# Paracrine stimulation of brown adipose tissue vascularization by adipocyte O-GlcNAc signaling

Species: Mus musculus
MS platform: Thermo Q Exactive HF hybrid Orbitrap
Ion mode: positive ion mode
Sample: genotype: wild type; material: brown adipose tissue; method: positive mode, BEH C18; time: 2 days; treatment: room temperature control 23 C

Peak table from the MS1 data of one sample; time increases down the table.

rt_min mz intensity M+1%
4.03 84.960 2.7e6 -
4.04 161.970 1.1e6 -
4.04 125.986 3.6e5 -
4.05 172.097 3.4e5 -
4.06 116.986 1.4e6 -
4.06 160.133 5.2e5 -
4.07 289.122 3.6e5 -
4.08 141.959 4.7e6 -
4.09 235.181 4.5e5 -
4.10 252.123 8.2e5 13
4.10 261.153 3.3e5 -
4.12 116.972 1.3e6 2
4.13 320.160 3.6e5 14
4.13 344.228 3.2e5 -
4.15 118.086 3.1e6 -
4.18 116.986 1.5e6 -
4.18 228.134 7.6e5 11
4.18 302.196 6.2e5 17
4.19 84.960 2.9e6 -
4.19 149.961 2.7e6 -
4.19 87.081 1.8e6 -
4.19 164.977 3.1e5 -
4.20 211.144 1.2e6 11
4.21 118.086 2.9e6 -
4.22 141.959 4.6e6 -
4.22 73.065 2.9e6 -
4.26 194.082 8.1e5 -
4.30 135.044 1.8e6 9
4.31 113.096 2.4e6 8
4.31 143.959 2.0e6 -
4.31 116.986 1.6e6 3
4.31 153.089 1.2e6 8
4.31 95.086 5.9e5 8
4.32 73.065 2.9e6 -
4.33 176.128 7.7e5 10
4.33 198.110 3.0e5 -
4.35 399.127 3.3e5 -
4.37 132.958 2.2e6 -
4.37 189.016 6.5e5 10
4.38 141.959 4.5e6 -
